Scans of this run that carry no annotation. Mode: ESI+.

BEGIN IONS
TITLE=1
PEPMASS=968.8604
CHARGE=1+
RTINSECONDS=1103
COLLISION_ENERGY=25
81.070 3
88.076 3
88.112 100
91.055 2
93.070 2
95.086 4
102.128 3
109.101 2
119.086 3
131.085 3
133.101 2
337.273 3
623.503 9
647.503 4
883.771 6
END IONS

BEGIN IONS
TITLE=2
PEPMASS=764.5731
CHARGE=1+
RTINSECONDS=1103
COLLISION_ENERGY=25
95.086 3
102.128 100
623.502 30
END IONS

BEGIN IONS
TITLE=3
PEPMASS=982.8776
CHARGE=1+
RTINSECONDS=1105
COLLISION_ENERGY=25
88.112 2
102.128 100
103.131 2
END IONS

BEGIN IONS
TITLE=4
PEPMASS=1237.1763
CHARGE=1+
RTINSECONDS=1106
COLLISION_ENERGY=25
102.128 100
184.073 4
301.239 2
END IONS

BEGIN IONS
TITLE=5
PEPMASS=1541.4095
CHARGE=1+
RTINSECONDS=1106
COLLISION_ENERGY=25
79.055 15
81.070 100
88.113 18
93.070 27
95.086 97
105.070 19
107.086 43
109.101 68
119.085 31
121.101 48
123.117 45
133.101 22
135.116 35
147.116 34
149.132 45
159.117 15
161.132 25
163.149 23
175.148 18
177.164 18
189.164 19
203.179 18
END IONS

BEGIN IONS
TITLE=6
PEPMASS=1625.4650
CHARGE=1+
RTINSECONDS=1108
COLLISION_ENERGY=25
79.055 20
81.070 100
91.054 14
93.070 32
95.086 77
105.070 23
107.086 45
109.101 61
119.085 33
121.101 52
123.117 33
133.101 25
135.117 41
147.117 28
149.132 44
159.116 21
161.132 36
163.148 27
173.132 17
175.148 18
177.163 16
189.163 19
END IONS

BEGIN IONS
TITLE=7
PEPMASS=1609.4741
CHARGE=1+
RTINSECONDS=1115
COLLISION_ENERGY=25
79.054 18
81.070 100
83.086 18
88.112 18
93.070 30
95.086 79
105.070 22
107.086 39
109.101 74
119.086 27
121.101 51
123.117 41
133.101 18
135.117 39
147.117 24
149.132 50
159.117 18
161.132 26
163.147 26
175.147 20
177.163 17
189.163 17
END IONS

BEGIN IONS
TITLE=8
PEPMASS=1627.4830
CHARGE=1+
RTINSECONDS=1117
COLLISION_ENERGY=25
79.055 22
81.070 100
93.070 35
95.086 83
102.128 42
105.070 22
107.086 53
109.101 73
119.086 31
121.101 62
123.117 47
133.101 24
135.117 56
137.132 19
147.117 25
149.132 56
159.116 26
161.132 39
163.148 39
173.132 18
175.148 24
189.163 25
END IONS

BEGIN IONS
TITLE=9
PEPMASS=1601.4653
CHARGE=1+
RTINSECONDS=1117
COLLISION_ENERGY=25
79.055 23
81.070 100
91.054 14
93.070 28
95.086 93
105.070 22
107.086 47
109.101 64
119.086 31
121.101 57
123.117 44
133.101 24
135.116 32
147.116 29
149.133 41
159.117 20
161.132 24
163.148 29
173.132 15
175.148 17
177.163 18
189.164 27
END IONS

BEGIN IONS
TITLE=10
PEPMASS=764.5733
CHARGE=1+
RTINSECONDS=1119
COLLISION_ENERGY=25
95.086 2
102.128 100
623.502 30
END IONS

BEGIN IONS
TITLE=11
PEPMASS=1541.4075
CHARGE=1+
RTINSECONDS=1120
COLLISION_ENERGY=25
79.055 17
81.070 100
93.070 29
95.086 85
105.070 18
107.086 45
109.101 71
119.086 25
121.101 52
123.117 43
133.101 20
135.117 44
137.132 19
147.116 25
149.132 54
159.117 18
161.132 29
163.148 31
175.148 17
177.163 16
189.163 19
203.179 17
END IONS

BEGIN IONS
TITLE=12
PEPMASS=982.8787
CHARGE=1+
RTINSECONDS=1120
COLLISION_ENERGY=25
88.112 2
102.128 100
103.132 3
122.082 2
END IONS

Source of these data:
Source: Mus musculus
Mass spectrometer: Thermo Q Exactive Plus Orbitrap
Study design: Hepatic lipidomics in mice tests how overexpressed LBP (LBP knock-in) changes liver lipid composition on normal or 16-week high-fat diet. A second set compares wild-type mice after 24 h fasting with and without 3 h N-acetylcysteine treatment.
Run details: genotype: wild type; treatment: 24 h fasting, no NAC; method: positive mode, reversed phase C18; material: liver; chromatography: Reversed phase; ACQUITY UPLC CSH C18 (100 x 2.1mm,1.7um)
Title: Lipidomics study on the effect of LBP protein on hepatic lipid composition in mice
